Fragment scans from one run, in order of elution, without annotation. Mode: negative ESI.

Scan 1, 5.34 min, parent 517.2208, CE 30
(201.0978, 18)
(429.1943, 17)
(443.2187, 69)
(473.2362, 13)
(487.1922, 100)

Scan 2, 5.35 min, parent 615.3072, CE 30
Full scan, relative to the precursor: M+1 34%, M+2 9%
(329.1711, 1)
(514.2555, 1)
(571.2868, 15)
(571.3296, 1)
(615.3131, 100)

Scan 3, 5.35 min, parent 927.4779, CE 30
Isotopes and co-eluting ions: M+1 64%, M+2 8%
(795.3956, 1)
(883.4831, 5)
(927.4872, 100)

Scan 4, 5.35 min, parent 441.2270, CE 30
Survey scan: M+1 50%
(227.1460, 25)
(232.1059, 100)
(344.1962, 30)

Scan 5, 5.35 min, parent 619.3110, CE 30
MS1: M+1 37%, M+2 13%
(545.2594, 4)
(545.2808, 14)
(575.2659, 6)
(575.2875, 75)
(589.3081, 11)
(601.3070, 10)
(619.3122, 100)

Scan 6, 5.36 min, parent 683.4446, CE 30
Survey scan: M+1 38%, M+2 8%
(370.2444, 1)
(595.2684, 1)
(683.4484, 100)

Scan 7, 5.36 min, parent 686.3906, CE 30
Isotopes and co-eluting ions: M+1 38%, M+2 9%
(242.1592, 1)
(642.3112, 2)
(642.3649, 23)
(683.4456, 3)
(686.3905, 100)

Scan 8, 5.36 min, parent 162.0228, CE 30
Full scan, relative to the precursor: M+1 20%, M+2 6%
(42.0002, 9)
(48.9767, 86)
(61.9890, 100)
(61.9997, 26)
(65.9974, 6)
(72.9728, 12)
(90.0346, 14)

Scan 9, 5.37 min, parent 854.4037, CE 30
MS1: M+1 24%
(596.6345, 4)
(596.6653, 1)
(614.6544, 2)
(626.6965, 4)
(668.1207, 3)
(668.7176, 7)
(668.7374, 2)
(686.7193, 3)
(694.6363, 2)
(712.6577, 11)
(730.6111, 2)
(780.5729, 3)
(792.6241, 2)
(810.6221, 3)
(854.4075, 100)

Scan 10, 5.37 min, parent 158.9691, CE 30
(59.0151, 100)
(60.9939, 15)

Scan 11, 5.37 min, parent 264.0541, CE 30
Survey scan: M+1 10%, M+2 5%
(59.0164, 100)
(62.0013, 14)

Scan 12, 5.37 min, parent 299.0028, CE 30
(59.0131, 97)
(60.9922, 3)
(98.9494, 57)
(100.9714, 8)
(116.9540, 7)
(157.0350, 26)
(201.0238, 80)
(236.8598, 100)

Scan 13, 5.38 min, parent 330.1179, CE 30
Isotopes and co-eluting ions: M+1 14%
(59.0153, 20)
(183.1256, 100)

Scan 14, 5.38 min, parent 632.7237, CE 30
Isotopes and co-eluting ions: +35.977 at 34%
(59.0182, 7)
(392.7778, 38)
(446.7129, 61)
(472.7407, 100)
(490.7465, 21)

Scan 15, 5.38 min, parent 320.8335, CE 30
(182.9167, 100)

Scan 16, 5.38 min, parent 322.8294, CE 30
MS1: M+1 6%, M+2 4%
(59.0142, 43)
(182.9198, 100)
(184.9187, 50)

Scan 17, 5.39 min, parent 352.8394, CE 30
(59.0141, 100)
(100.9752, 9)
(156.9418, 5)
(156.9895, 25)
(198.8890, 6)
(198.8957, 32)

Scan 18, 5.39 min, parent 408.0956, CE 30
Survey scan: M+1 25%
(71.0118, 14)
(108.0468, 35)
(113.0222, 27)
(142.0286, 40)
(221.0663, 100)

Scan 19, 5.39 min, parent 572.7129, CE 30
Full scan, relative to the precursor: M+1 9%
(336.8062, 5)
(374.7734, 100)
(430.7310, 22)

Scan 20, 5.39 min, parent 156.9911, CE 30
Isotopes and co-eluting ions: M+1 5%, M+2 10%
(59.0153, 100)

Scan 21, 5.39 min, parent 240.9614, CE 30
(59.0137, 82)
(83.9718, 35)
(98.9930, 100)
(99.0027, 28)
(140.9281, 37)
(142.9846, 83)
(182.9275, 42)
(184.9296, 26)

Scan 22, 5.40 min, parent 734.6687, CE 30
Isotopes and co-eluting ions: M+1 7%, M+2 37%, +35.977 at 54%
(432.7471, 4)
(512.6611, 8)
(512.6893, 100)
(530.7099, 76)
(548.7219, 16)
(572.7105, 12)
(610.6556, 13)
(610.6721, 32)
(628.6802, 30)
(628.7111, 9)

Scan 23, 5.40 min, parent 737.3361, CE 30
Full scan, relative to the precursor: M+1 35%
(60.9949, 6)
(719.3340, 39)
(737.3358, 100)

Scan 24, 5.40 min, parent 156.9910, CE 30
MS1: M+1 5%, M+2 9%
(59.0153, 100)

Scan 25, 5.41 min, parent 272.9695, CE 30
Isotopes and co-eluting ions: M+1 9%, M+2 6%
(59.0151, 100)
(131.0004, 50)
(156.9867, 38)
(174.9904, 29)
(192.9057, 24)

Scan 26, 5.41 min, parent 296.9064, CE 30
(59.0146, 100)
(60.9965, 4)
(100.9732, 30)
(198.8984, 27)

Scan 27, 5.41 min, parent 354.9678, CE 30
(59.0145, 100)
(60.9922, 4)
(114.9798, 14)
(156.9896, 15)
(158.9617, 24)
(159.0138, 18)
(174.9955, 4)

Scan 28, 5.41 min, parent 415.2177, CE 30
(159.0142, 54)
(174.9895, 100)
(186.1261, 88)
(217.0094, 64)
(219.0089, 64)
(272.9518, 36)
(371.2382, 83)

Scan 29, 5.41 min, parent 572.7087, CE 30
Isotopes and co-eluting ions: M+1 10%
(374.7740, 100)
(376.7826, 98)
(430.7396, 28)
(430.7600, 11)
(448.7125, 12)
(474.7203, 12)

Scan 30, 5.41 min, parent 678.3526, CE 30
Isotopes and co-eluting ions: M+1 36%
(456.7705, 91)
(554.6648, 100)

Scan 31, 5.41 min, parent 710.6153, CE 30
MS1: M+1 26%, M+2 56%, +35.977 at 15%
(116.9593, 7)
(512.6863, 100)
(514.6935, 48)
(568.6465, 22)
(568.6705, 51)
(610.6547, 15)
(612.6104, 8)

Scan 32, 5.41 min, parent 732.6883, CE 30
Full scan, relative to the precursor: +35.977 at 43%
(430.7444, 55)
(472.7518, 6)
(474.7502, 49)
(492.7831, 6)
(510.7088, 6)
(528.7076, 81)
(528.7256, 100)
(546.6717, 26)
(570.7258, 13)
(572.7474, 20)

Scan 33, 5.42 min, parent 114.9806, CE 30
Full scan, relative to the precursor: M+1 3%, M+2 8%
(59.0151, 100)

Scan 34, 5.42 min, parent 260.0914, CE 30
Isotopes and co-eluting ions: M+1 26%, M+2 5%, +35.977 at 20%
(59.0148, 100)
(60.0175, 46)
(60.9938, 47)
(114.0205, 17)

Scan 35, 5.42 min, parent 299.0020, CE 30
(59.0145, 100)
(60.9932, 4)
(98.9493, 44)
(157.0341, 14)
(198.8983, 7)
(200.8988, 6)
(200.9823, 3)
(201.0235, 19)
(201.0348, 3)
(236.8630, 78)
(236.8848, 3)

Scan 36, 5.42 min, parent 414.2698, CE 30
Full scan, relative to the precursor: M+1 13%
(174.9972, 90)
(217.0009, 78)
(218.0103, 100)
(414.2735, 92)

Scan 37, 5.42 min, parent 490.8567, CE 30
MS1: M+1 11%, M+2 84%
(59.0134, 52)
(156.9913, 100)
(230.9169, 8)
(236.8661, 12)
(238.8625, 16)
(286.9073, 12)
(294.9046, 55)
(336.8122, 16)
(447.0608, 15)
(447.1736, 7)

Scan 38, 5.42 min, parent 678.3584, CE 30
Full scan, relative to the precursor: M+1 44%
(456.7889, 89)
(572.6613, 100)

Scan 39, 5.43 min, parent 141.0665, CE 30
(59.0142, 100)

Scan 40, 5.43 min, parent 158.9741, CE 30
(59.0145, 100)
(60.9935, 16)

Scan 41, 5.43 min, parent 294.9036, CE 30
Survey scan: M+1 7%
(59.0139, 100)
(170.8922, 7)
(188.9000, 5)

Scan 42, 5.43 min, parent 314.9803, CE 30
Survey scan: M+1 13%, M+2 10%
(59.0145, 100)
(156.9812, 37)
(173.0117, 69)
(217.0004, 45)
(248.9803, 10)

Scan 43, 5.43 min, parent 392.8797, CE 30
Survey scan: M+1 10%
(59.0139, 100)
(156.9901, 35)
(236.8596, 17)
(238.8549, 15)

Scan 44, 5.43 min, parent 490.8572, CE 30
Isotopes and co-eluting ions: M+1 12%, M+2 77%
(59.0150, 44)
(156.9909, 100)
(236.8658, 21)
(294.9039, 44)
(336.8199, 20)
(366.8531, 9)

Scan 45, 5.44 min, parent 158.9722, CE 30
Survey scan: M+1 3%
(59.0151, 100)
(60.9942, 17)

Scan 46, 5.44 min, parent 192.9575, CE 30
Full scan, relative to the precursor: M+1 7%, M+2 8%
(59.0145, 11)
(76.9698, 100)
(94.9789, 22)

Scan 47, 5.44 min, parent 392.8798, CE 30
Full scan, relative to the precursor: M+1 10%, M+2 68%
(59.0144, 100)
(156.9905, 26)
(236.8557, 4)
(236.8639, 12)
(238.8529, 12)
(336.8069, 11)

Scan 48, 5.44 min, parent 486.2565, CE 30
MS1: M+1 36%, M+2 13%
(128.0357, 5)
(130.0830, 7)
(146.0437, 15)
(257.1549, 34)
(451.2183, 76)
(451.2422, 18)
(468.2538, 100)

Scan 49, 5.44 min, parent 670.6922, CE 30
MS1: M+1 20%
(156.9969, 9)
(374.7725, 67)
(376.7495, 19)
(376.7713, 19)
(376.9064, 48)
(430.7387, 100)
(472.7512, 11)
(472.7664, 16)
(474.7336, 16)
(474.7615, 24)
(474.7731, 22)
(528.7225, 9)

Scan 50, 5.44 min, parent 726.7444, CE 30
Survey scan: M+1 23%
(60.9948, 5)
(334.8300, 8)
(334.8448, 8)
(432.8211, 100)
(504.7737, 7)
(530.7130, 20)
(530.8017, 30)
(602.7421, 10)

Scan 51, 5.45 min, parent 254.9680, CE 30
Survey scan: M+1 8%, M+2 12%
(59.0153, 100)

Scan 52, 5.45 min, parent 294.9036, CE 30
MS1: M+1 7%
(59.0140, 100)
(156.9900, 3)
(238.8674, 5)

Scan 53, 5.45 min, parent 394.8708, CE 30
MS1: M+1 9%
(59.0141, 100)
(100.9732, 5)
(156.9889, 17)
(198.8993, 12)
(270.8452, 9)
(294.9008, 7)

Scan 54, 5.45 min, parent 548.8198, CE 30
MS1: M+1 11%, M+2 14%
(59.0172, 3)
(116.9616, 8)
(151.0523, 6)
(156.9900, 100)
(160.9482, 7)
(254.8927, 10)
(290.9264, 9)
(352.8414, 10)
(406.7748, 10)
(512.6827, 9)
(514.6975, 6)

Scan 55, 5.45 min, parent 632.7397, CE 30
(292.8336, 10)
(294.9506, 6)
(334.8478, 13)
(336.8294, 13)
(336.8493, 7)
(338.8135, 11)
(338.8226, 7)
(338.8660, 10)
(338.9346, 76)
(374.7760, 100)
(390.8004, 11)
(392.8115, 14)
(432.8116, 38)
(436.8021, 8)
(436.8188, 8)
(472.7485, 84)
(472.7659, 39)
(490.7628, 19)

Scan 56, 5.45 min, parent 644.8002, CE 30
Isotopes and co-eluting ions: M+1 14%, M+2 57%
(156.9899, 18)
(294.9132, 33)
(350.8700, 100)
(392.8621, 29)
(392.8750, 14)
(448.8264, 31)
(448.8555, 41)
(580.9503, 12)

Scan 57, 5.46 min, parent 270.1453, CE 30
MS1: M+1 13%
(59.0146, 100)
(151.0523, 13)
(169.0589, 8)

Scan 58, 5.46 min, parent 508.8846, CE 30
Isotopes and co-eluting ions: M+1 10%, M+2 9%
(59.0165, 26)
(60.9932, 18)
(156.9870, 85)
(158.9893, 57)
(214.9263, 33)
(312.9044, 100)

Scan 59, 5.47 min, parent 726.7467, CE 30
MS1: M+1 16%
(60.9959, 4)
(158.9786, 4)
(432.8152, 100)
(528.7156, 4)
(530.7913, 32)

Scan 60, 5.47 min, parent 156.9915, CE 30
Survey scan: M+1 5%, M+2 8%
(59.0153, 100)

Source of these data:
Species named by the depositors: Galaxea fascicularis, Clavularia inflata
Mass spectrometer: ABI Sciex 6600 TripleTOF
Study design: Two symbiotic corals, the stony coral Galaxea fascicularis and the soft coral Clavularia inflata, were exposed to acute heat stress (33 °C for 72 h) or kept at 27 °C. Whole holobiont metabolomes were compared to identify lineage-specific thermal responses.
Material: whole coral holobiont
Treatment: control (27 °C)
Method: HILIC, negative mode
Time: 72 h
Project: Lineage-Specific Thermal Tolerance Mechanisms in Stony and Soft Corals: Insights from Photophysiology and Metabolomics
